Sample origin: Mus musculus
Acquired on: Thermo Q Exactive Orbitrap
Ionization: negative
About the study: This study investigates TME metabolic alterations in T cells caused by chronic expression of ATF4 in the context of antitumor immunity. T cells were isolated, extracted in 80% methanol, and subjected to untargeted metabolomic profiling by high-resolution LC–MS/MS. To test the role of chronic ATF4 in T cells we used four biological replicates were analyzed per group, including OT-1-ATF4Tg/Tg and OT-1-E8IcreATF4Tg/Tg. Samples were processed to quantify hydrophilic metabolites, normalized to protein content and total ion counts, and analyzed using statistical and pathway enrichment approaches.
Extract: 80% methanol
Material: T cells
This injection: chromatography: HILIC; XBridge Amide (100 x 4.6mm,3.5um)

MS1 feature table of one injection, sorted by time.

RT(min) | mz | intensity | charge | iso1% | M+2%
11.37 | 144.9733 | 5.5e4 | - | - | -
11.37 | 129.0325 | 5.1e4 | - | - | -
11.37 | 115.9411 | 4.7e4 | - | - | -
11.37 | 550.8777 | 4.7e4 | - | - | -
11.37 | 119.1712 | 4.2e4 | - | - | -
11.37 | 506.8877 | 4.2e4 | - | - | -
11.37 | 444.0333 | 4.1e4 | - | - | -
11.37 | 164.9540 | 4.1e4 | - | - | -
11.37 | 323.0287 | 4.1e4 | - | - | -
11.37 | 296.9013 | 3.4e4 | - | - | -
11.37 | 260.1616 | 3.3e4 | - | - | -
11.37 | 286.8895 | 3.2e4 | - | - | -
11.37 | 588.8343 | 2.8e4 | - | - | -
11.39 | 228.0643 | 3.8e5 | - | - | -
11.39 | 165.0750 | 3.6e5 | - | - | -
11.39 | 214.0486 | 1.9e5 | - | - | -
11.39 | 158.9701 | 1.3e5 | - | - | -
11.39 | 89.0152 | 1.3e5 | - | - | -
11.39 | 230.9233 | 9.4e4 | - | - | -
11.39 | 89.0352 | 8.9e4 | - | - | -
11.39 | 174.0560 | 6.2e4 | - | - | -
11.39 | 172.9856 | 5.9e4 | - | - | -
11.39 | 120.0666 | 5.5e4 | - | - | -
11.39 | 452.9201 | 5.3e4 | - | - | -
11.39 | 156.0013 | 4.9e4 | - | - | -
11.39 | 136.9415 | 4.7e4 | - | - | -
11.39 | 858.0632 | 4.5e4 | - | - | -
11.39 | 230.0620 | 3.8e4 | - | - | -
11.39 | 434.2657 | 3.3e4 | - | - | -
11.39 | 116.0573 | 2.7e4 | - | - | -
11.42 | 346.0560 | 2.9e5 | 1 | 11 | -
11.42 | 130.0829 | 2.8e5 | - | - | -
11.42 | 333.0592 | 2.1e5 | - | - | -
11.42 | 760.0845 | 1.5e5 | 1 | 28 | -
11.42 | 156.9373 | 1.5e5 | - | - | -
11.42 | 220.0825 | 6.5e4 | - | - | -
11.42 | 540.0527 | 4.8e4 | - | - | -
11.42 | 229.0483 | 4.4e4 | - | - | -
11.42 | 165.0669 | 4.2e4 | - | - | -
11.42 | 152.0465 | 3.3e4 | - | - | -
11.42 | 431.0364 | 2.7e4 | - | - | -
11.42 | 119.0002 | 2.5e4 | - | - | -
11.45 | 181.0718 | 9.2e4 | - | - | -
11.45 | 89.0306 | 8.6e4 | - | - | -
11.45 | 227.0593 | 7.4e4 | - | - | -
11.45 | 104.0433 | 4.0e4 | - | - | -
11.45 | 376.9062 | 3.4e4 | - | - | -
11.45 | 232.0827 | 3.2e4 | - | - | -
11.48 | 294.9604 | 2.1e5 | - | - | -
11.48 | 434.9482 | 1.2e5 | - | - | -
11.48 | 180.0376 | 7.8e4 | - | - | -
11.48 | 392.9375 | 7.3e4 | - | - | -
11.48 | 130.0989 | 5.1e4 | - | - | -
11.51 | 119.0170 | 3.6e5 | - | - | -
11.51 | 89.0467 | 1.8e5 | - | - | -
11.51 | 376.9635 | 1.7e5 | - | - | -
11.51 | 210.0285 | 1.2e5 | - | - | -
11.51 | 171.0066 | 9.1e4 | - | - | -
11.51 | 587.0303 | 7.8e4 | - | - | -
11.51 | 214.9494 | 7.1e4 | - | - | -
11.51 | 516.9507 | 6.6e4 | - | - | -
11.51 | 197.0485 | 5.8e4 | - | - | -
11.53 | 130.0509 | 4.3e5 | - | - | -
11.53 | 296.9523 | 1.5e5 | - | - | -
11.53 | 458.9662 | 1.0e5 | - | - | -
11.53 | 260.1120 | 3.9e4 | - | - | -
11.56 | 360.9898 | 4.6e5 | - | - | -
11.56 | 500.9768 | 3.0e5 | - | - | -
11.56 | 426.9617 | 1.2e5 | - | - | -
11.56 | 378.9563 | 1.1e5 | - | - | -
11.56 | 433.0102 | 1.1e5 | - | - | -
11.56 | 269.0044 | 1.1e5 | - | - | -
11.56 | 568.9860 | 9.0e4 | - | - | -
11.56 | 351.0072 | 8.8e4 | - | - | -
11.56 | 344.9589 | 7.5e4 | - | - | -
11.56 | 226.1195 | 7.1e4 | - | - | -
11.56 | 92.9280 | 6.6e4 | - | - | -
11.56 | 688.9488 | 5.7e4 | - | - | -
11.59 | 442.9929 | 2.9e5 | 1 | 15 | -
11.59 | 582.9810 | 2.2e5 | - | - | -
11.59 | 568.0103 | 1.9e5 | - | - | -
11.59 | 672.9720 | 1.8e5 | - | - | -
11.59 | 664.9848 | 1.5e5 | - | - | -
11.59 | 524.9952 | 1.3e5 | - | - | -
11.59 | 256.2362 | 9.8e4 | - | - | -
11.59 | 131.0934 | 9.6e4 | - | - | -
11.59 | 460.9585 | 8.2e4 | - | - | -
11.59 | 204.0275 | 6.8e4 | - | - | -
11.59 | 148.9800 | 5.2e4 | - | - | -
11.61 | 146.9832 | 2.3e5 | - | - | -
11.61 | 590.9684 | 1.9e5 | - | - | -
11.61 | 208.0826 | 1.6e5 | - | - | -
11.61 | 428.0594 | 6.1e4 | - | - | -
11.61 | 199.0223 | 5.5e4 | - | - | -
11.61 | 112.0516 | 3.8e4 | - | - | -
11.64 | 211.0588 | 2.8e5 | - | - | -
11.64 | 213.0746 | 1.7e5 | - | - | -
11.64 | 754.9792 | 1.7e5 | - | - | -
11.64 | 88.9373 | 1.6e5 | - | - | -
11.64 | 487.0014 | 1.4e5 | - | - | -
11.64 | 129.9330 | 1.3e5 | - | - | -
11.64 | 508.9642 | 1.3e5 | - | - | -
11.64 | 306.9818 | 1.1e5 | - | - | -
11.67 | 82.0033 | 2.1e5 | - | - | -
11.67 | 89.0292 | 1.2e5 | - | - | -
11.67 | 569.0074 | 1.2e5 | - | - | -
11.70 | 141.0045 | 3.0e5 | - | - | -
11.70 | 130.2432 | 2.5e5 | - | - | -
11.70 | 141.3691 | 1.7e5 | - | - | -
11.70 | 132.0942 | 1.2e5 | - | - | -
11.70 | 141.0479 | 1.0e5 | - | - | -
11.70 | 116.2030 | 7.4e4 | - | - | -
11.70 | 115.9400 | 6.2e4 | - | - | -
11.72 | 89.0156 | 8.6e4 | - | - | -
11.75 | 140.6667 | 2.6e5 | - | - | -
11.75 | 836.9837 | 1.5e5 | - | - | -
11.75 | 203.0326 | 1.5e5 | - | - | -
11.75 | 222.6734 | 1.4e5 | - | - | -
11.75 | 623.9842 | 1.3e5 | - | - | -
11.75 | 198.0381 | 8.2e4 | - | - | -
11.75 | 196.0593 | 7.3e4 | - | - | -
11.75 | 197.0431 | 6.0e4 | - | - | -
11.75 | 508.0252 | 5.9e4 | - | - | -
11.78 | 486.0064 | 2.0e5 | - | - | -
11.78 | 404.9980 | 1.8e5 | - | - | -
11.78 | 169.0119 | 1.7e5 | - | - | -
11.78 | 705.9887 | 1.1e5 | - | - | -
11.78 | 184.0227 | 1.1e5 | - | - | -
11.78 | 281.2484 | 1.0e5 | - | - | -
11.78 | 89.0342 | 9.5e4 | - | - | -
11.81 | 157.0120 | 3.1e5 | - | - | -
11.81 | 200.9724 | 2.7e5 | - | - | -
11.81 | 201.0382 | 1.2e5 | - | - | -
11.81 | 653.0052 | 1.2e5 | - | - | -
11.81 | 253.0926 | 1.0e5 | - | - | -
11.81 | 320.9712 | 8.1e4 | - | - | -
11.81 | 239.0146 | 7.1e4 | - | - | -
11.83 | 140.9902 | 1.1e5 | - | - | -
11.83 | 199.0779 | 9.4e4 | - | - | -
11.86 | 141.0307 | 2.8e5 | - | - | -
11.86 | 89.0284 | 2.1e5 | - | - | -
11.86 | 141.0443 | 1.2e5 | - | - | -
11.86 | 130.1040 | 7.7e4 | - | - | -
11.89 | 813.0199 | 2.5e5 | - | - | -
11.89 | 776.0120 | 1.5e5 | - | - | -
11.92 | 528.9845 | 1.3e5 | - | - | -
11.92 | 140.9838 | 8.9e4 | - | - | -
11.92 | 292.0410 | 8.1e4 | - | - | -
11.92 | 117.9758 | 7.1e4 | - | - | -
11.92 | 89.0340 | 6.0e4 | - | - | -
11.94 | 210.0382 | 3.1e5 | - | - | -
11.94 | 140.9934 | 2.0e5 | - | - | -
11.94 | 223.1113 | 1.6e5 | - | - | -
11.94 | 336.0366 | 1.5e5 | - | - | -
11.94 | 223.0382 | 1.3e5 | - | - | -
11.94 | 732.0188 | 1.2e5 | - | - | -
11.97 | 213.0936 | 2.0e5 | - | - | -
11.97 | 304.8813 | 9.3e4 | - | - | -
11.97 | 305.1686 | 9.0e4 | - | - | -
11.97 | 241.2168 | 8.9e4 | - | - | -
12.00 | 141.0377 | 4.1e5 | - | - | -
12.00 | 694.0101 | 1.2e5 | - | - | -
12.00 | 140.9796 | 1.2e5 | - | - | -
12.03 | 592.0320 | 1.1e5 | - | - | -
12.03 | 89.0020 | 1.1e5 | - | - | -
12.03 | 817.0123 | 9.8e4 | - | - | -
12.03 | 210.0080 | 8.5e4 | - | - | -
12.03 | 206.0047 | 6.4e4 | - | - | -
12.05 | 426.0222 | 2.2e5 | - | - | -
12.05 | 448.0042 | 1.5e5 | - | - | -
12.05 | 735.0092 | 1.3e5 | - | - | -
12.05 | 174.0375 | 1.2e5 | - | - | -
12.05 | 798.0080 | 7.5e4 | - | - | -
12.05 | 221.0664 | 7.3e4 | - | - | -
12.05 | 281.9818 | 6.8e4 | - | - | -
12.05 | 129.0191 | 6.8e4 | - | - | -
12.08 | 82.0033 | 3.2e5 | - | - | -
12.08 | 130.0826 | 2.3e5 | - | - | -
12.08 | 246.0745 | 1.5e5 | - | - | -
12.08 | 530.0065 | 1.3e5 | - | - | -
12.08 | 612.0113 | 1.1e5 | - | - | -
12.08 | 674.5432 | 8.8e4 | - | - | -
12.08 | 416.0221 | 7.8e4 | - | - | -
12.08 | 222.9984 | 7.6e4 | - | - | -
12.08 | 304.9892 | 7.1e4 | - | - | -
12.08 | 63.8906 | 4.3e4 | - | - | -
12.11 | 616.9980 | 9.2e4 | - | - | -
12.13 | 191.0198 | 2.6e5 | - | - | -
12.13 | 295.0052 | 1.1e5 | - | - | -
12.13 | 769.0274 | 9.5e4 | - | - | -
12.13 | 844.9703 | 9.4e4 | - | - | -
12.13 | 377.0079 | 7.6e4 | - | - | -
12.16 | 88.9363 | 1.3e5 | - | - | -
12.16 | 101.0354 | 1.1e5 | - | - | -
12.16 | 121.0390 | 6.5e4 | - | - | -
12.19 | 89.0276 | 1.9e5 | - | - | -
12.19 | 223.0568 | 1.5e5 | - | - | -
12.19 | 750.9855 | 1.5e5 | - | - | -
12.19 | 129.9323 | 1.0e5 | - | - | -
12.19 | 304.9944 | 9.6e4 | - | - | -
12.19 | 89.0340 | 9.1e4 | - | - | -
12.19 | 326.1114 | 7.1e4 | - | - | -
12.22 | 305.0404 | 4.5e5 | - | - | -
12.22 | 130.0924 | 2.3e5 | - | - | -
12.22 | 764.0321 | 1.4e5 | - | - | -
12.22 | 458.0997 | 1.3e5 | - | - | -
12.22 | 113.0357 | 1.2e5 | - | - | -
12.22 | 411.9911 | 1.1e5 | - | - | -
12.22 | 826.0231 | 8.6e4 | - | - | -
12.24 | 141.0293 | 4.0e5 | - | - | -
12.24 | 616.4991 | 2.8e5 | - | - | -
12.24 | 156.0279 | 2.0e5 | - | - | -
12.24 | 468.9945 | 1.6e5 | - | - | -
12.24 | 627.9778 | 1.4e5 | - | - | -
12.24 | 832.9867 | 1.3e5 | - | - | -
12.24 | 646.0211 | 1.1e5 | - | - | -
12.24 | 147.0664 | 1.0e5 | - | - | -
12.27 | 143.0234 | 1.8e5 | - | - | -
12.27 | 112.9992 | 1.1e5 | - | - | -
12.33 | 346.0196 | 3.2e5 | - | - | -
12.33 | 253.2173 | 1.0e5 | - | - | -
12.35 | 709.9819 | 1.4e5 | - | - | -
12.35 | 184.0227 | 8.4e4 | - | - | -
12.38 | 444.9849 | 3.9e5 | - | - | -
12.38 | 170.0436 | 2.5e5 | - | - | -
12.38 | 141.0406 | 2.2e5 | - | - | -
12.38 | 304.9995 | 1.9e5 | - | - | -
12.38 | 773.0019 | 1.4e5 | - | - | -
12.38 | 336.0367 | 1.4e5 | - | - | -
12.38 | 390.0338 | 1.3e5 | - | - | -
12.38 | 687.0245 | 1.2e5 | - | - | -
12.38 | 592.0304 | 9.6e4 | - | - | -
12.38 | 846.0366 | 7.8e4 | - | - | -
12.38 | 226.1192 | 7.3e4 | - | - | -
12.41 | 526.9874 | 2.9e5 | - | - | -
12.41 | 141.0447 | 1.7e5 | - | - | -
12.41 | 222.9814 | 1.1e5 | - | - | -
12.41 | 594.9912 | 9.4e4 | - | - | -
12.41 | 745.0516 | 7.8e4 | - | - | -
12.44 | 533.9913 | 3.5e5 | - | - | -
12.44 | 364.9792 | 2.2e5 | - | - | -
12.44 | 222.9307 | 2.2e5 | - | - | -
12.44 | 141.3698 | 2.1e5 | - | - | -
12.44 | 690.9974 | 1.9e5 | - | - | -
12.44 | 89.0279 | 1.8e5 | - | - | -
12.44 | 223.1119 | 1.7e5 | - | - | -
12.44 | 810.0303 | 1.4e5 | - | - | -
12.44 | 778.9967 | 1.3e5 | - | - | -
12.44 | 183.0773 | 1.2e5 | - | - | -
12.44 | 696.9927 | 1.2e5 | - | - | -
12.44 | 781.0098 | 9.3e4 | - | - | -
12.44 | 129.9309 | 9.0e4 | - | - | -
12.44 | 776.0125 | 8.6e4 | - | - | -
12.44 | 532.9822 | 8.1e4 | - | - | -
12.44 | 897.5045 | 7.3e4 | - | - | -
12.46 | 82.0033 | 3.0e5 | - | - | -
12.46 | 635.0169 | 3.0e5 | - | - | -
12.46 | 304.8825 | 1.4e5 | - | - | -
12.46 | 87.0202 | 1.3e5 | - | - | -
12.46 | 95.0251 | 8.9e4 | - | - | -
12.46 | 100.0041 | 4.9e4 | - | - | -
12.49 | 387.0526 | 3.1e5 | - | - | -
12.49 | 387.0003 | 3.0e5 | - | - | -
12.49 | 780.5081 | 2.7e5 | - | - | -
12.49 | 657.4999 | 2.5e5 | 2 | 120 | -
12.49 | 376.0970 | 2.4e5 | - | - | -
12.49 | 575.4958 | 2.3e5 | - | - | -
12.49 | 674.5431 | 1.7e5 | - | - | -
12.49 | 304.4685 | 1.6e5 | - | - | -
12.49 | 254.0338 | 1.3e5 | - | - | -
12.49 | 304.8779 | 1.3e5 | - | - | -
12.49 | 472.0371 | 1.2e5 | - | - | -
12.49 | 554.0159 | 1.2e5 | - | - | -
12.49 | 735.0091 | 1.1e5 | - | - | -
12.49 | 253.0926 | 1.0e5 | - | - | -
12.52 | 591.0255 | 3.7e5 | - | - | -
12.52 | 537.0158 | 3.6e5 | - | - | -
12.52 | 499.0395 | 3.5e5 | - | - | -
12.52 | 209.9998 | 3.3e5 | - | - | -
12.52 | 70.3401 | 2.8e5 | - | - | -
12.52 | 739.5042 | 2.2e5 | - | - | -
12.52 | 698.5035 | 1.9e5 | - | - | -
12.52 | 891.0312 | 1.7e5 | - | - | -
12.52 | 79.4520 | 1.7e5 | - | - | -
12.52 | 76.2576 | 1.7e5 | - | - | -
12.52 | 471.0083 | 1.7e5 | - | - | -
12.52 | 663.0483 | 1.5e5 | - | - | -
12.52 | 70.3389 | 1.5e5 | - | - | -
12.52 | 534.4933 | 1.4e5 | - | - | -
12.52 | 155.0327 | 1.4e5 | - | - | -
12.52 | 442.9928 | 1.1e5 | - | - | -
12.52 | 553.9890 | 1.1e5 | - | - | -
12.52 | 593.0205 | 9.9e4 | - | - | -
12.52 | 374.0056 | 9.2e4 | - | - | -
12.52 | 88.5637 | 7.7e4 | - | - | -
12.54 | 305.0086 | 3.9e5 | - | - | -
12.54 | 61.2273 | 3.2e5 | - | - | -
12.54 | 387.0055 | 2.2e5 | - | - | -
12.54 | 701.0267 | 1.8e5 | - | - | -
12.54 | 292.0024 | 1.5e5 | - | - | -
12.54 | 97.0265 | 1.2e5 | - | - | -
12.54 | 96.7584 | 1.2e5 | - | - | -
12.54 | 694.0087 | 1.2e5 | - | - | -
12.57 | 686.5230 | 3.5e5 | - | - | -
12.57 | 141.0412 | 2.4e5 | - | - | -
12.57 | 493.9936 | 1.8e5 | - | - | -
12.57 | 664.9855 | 1.7e5 | - | - | -
12.57 | 79.4507 | 1.0e5 | - | - | -
12.60 | 223.1091 | 2.2e5 | - | - | -
12.60 | 862.0109 | 1.7e5 | - | - | -
12.60 | 783.0309 | 1.5e5 | - | - | -
12.60 | 550.9873 | 1.5e5 | - | - | -
12.60 | 821.5090 | 1.3e5 | - | - | -
12.60 | 305.1682 | 1.2e5 | - | - | -
12.60 | 182.0128 | 1.0e5 | - | - | -
12.60 | 858.0176 | 9.7e4 | - | - | -
12.60 | 363.9852 | 7.5e4 | - | - | -
12.63 | 674.0403 | 3.5e5 | - | - | -
12.63 | 797.5468 | 3.3e5 | - | - | -
12.63 | 715.5436 | 2.9e5 | - | - | -
12.63 | 604.5167 | 1.9e5 | - | - | -
12.63 | 728.0242 | 1.8e5 | - | - | -
12.63 | 233.1042 | 1.4e5 | - | - | -
12.63 | 140.9902 | 1.4e5 | - | - | -
12.63 | 791.9865 | 1.4e5 | - | - | -
12.63 | 851.0318 | 1.3e5 | - | - | -
12.63 | 101.0355 | 1.2e5 | - | - | -
12.63 | 222.9822 | 1.2e5 | - | - | -
12.63 | 142.1979 | 1.1e5 | - | - | -
12.63 | 140.9812 | 1.0e5 | - | - | -
12.63 | 470.0972 | 8.1e4 | - | - | -
12.65 | 455.0136 | 4.3e5 | - | - | -
12.65 | 162.0772 | 4.0e5 | - | - | -
12.65 | 822.0104 | 3.4e5 | - | - | -
12.65 | 768.5280 | 3.2e5 | 2 | 59 | -
12.65 | 608.9911 | 2.5e5 | - | - | -
12.65 | 469.0639 | 1.7e5 | - | - | -
12.65 | 446.9820 | 1.4e5 | - | - | -
12.65 | 312.8228 | 1.3e5 | - | - | -
12.65 | 387.2313 | 7.9e4 | - | - | -
12.68 | 140.9994 | 3.2e5 | - | - | -
12.68 | 581.0435 | 2.2e5 | - | - | -
12.68 | 322.0001 | 9.1e4 | - | - | -
12.68 | 762.9664 | 6.6e4 | - | - | -
12.71 | 727.5241 | 4.3e5 | - | - | -
12.71 | 880.0541 | 2.7e5 | - | - | -
12.71 | 222.6681 | 2.6e5 | - | - | -
12.71 | 563.0142 | 2.6e5 | - | - | -
12.71 | 280.0777 | 2.4e5 | - | - | -
12.71 | 850.5326 | 2.4e5 | - | - | -
12.71 | 799.0517 | 2.2e5 | - | - | -
12.71 | 668.9794 | 1.8e5 | - | - | -
12.71 | 510.0249 | 1.7e5 | - | - | -
12.71 | 387.8271 | 1.7e5 | - | - | -
12.71 | 153.0672 | 9.4e4 | - | - | -
12.71 | 203.0327 | 9.2e4 | - | - | -
12.71 | 88.5623 | 7.1e4 | - | - | -
12.71 | 61.3396 | 6.8e4 | - | - | -
12.74 | 223.3703 | 4.2e5 | - | - | -
12.74 | 141.0309 | 3.2e5 | - | - | -
12.74 | 305.5834 | 2.9e5 | - | - | -
12.74 | 223.0346 | 2.7e5 | - | - | -
12.74 | 222.6730 | 2.6e5 | - | - | -
12.74 | 428.0224 | 2.4e5 | - | - | -
12.74 | 619.0223 | 2.3e5 | - | - | -
12.74 | 132.0915 | 1.9e5 | - | - | -
12.74 | 129.9321 | 1.3e5 | - | - | -
12.74 | 418.0408 | 1.2e5 | - | - | -
12.74 | 185.0430 | 1.0e5 | - | - | -
12.74 | 295.0051 | 7.7e4 | - | - | -
12.74 | 322.9950 | 7.3e4 | - | - | -
12.76 | 264.0158 | 2.3e5 | - | - | -
12.76 | 627.9775 | 1.4e5 | - | - | -
12.76 | 602.4849 | 1.2e5 | - | - | -
12.76 | 281.2487 | 9.7e4 | - | - | -
12.76 | 191.0561 | 9.5e4 | - | - | -
12.76 | 102.0560 | 8.1e4 | - | - | -
12.79 | 151.0612 | 4.3e5 | - | - | -
12.79 | 130.0832 | 1.8e5 | - | - | -
12.79 | 140.9869 | 1.3e5 | - | - | -
12.79 | 141.0490 | 1.3e5 | - | - | -
12.79 | 561.4843 | 1.2e5 | - | - | -
12.79 | 130.1270 | 1.2e5 | - | - | -
12.79 | 696.9926 | 9.7e4 | - | - | -
12.82 | 520.4808 | 2.4e5 | - | - | -
12.82 | 713.9620 | 2.2e5 | - | - | -
12.82 | 142.9958 | 1.8e5 | - | - | -
12.82 | 479.4803 | 1.7e5 | - | - | -
12.82 | 123.0564 | 1.3e5 | - | - | -
12.82 | 614.9884 | 1.1e5 | - | - | -
12.82 | 531.4721 | 7.6e4 | - | - | -
12.82 | 532.9823 | 6.6e4 | - | - | -
12.84 | 119.0170 | 4.4e5 | - | - | -
12.84 | 122.0223 | 3.8e5 | - | - | -
12.84 | 631.9577 | 3.5e5 | - | - | -
12.84 | 180.0878 | 3.2e5 | - | - | -
12.84 | 328.9845 | 3.2e5 | - | - | -
12.84 | 130.0824 | 2.2e5 | - | - | -
12.84 | 89.0219 | 1.8e5 | - | - | -
12.84 | 490.4707 | 9.7e4 | - | - | -
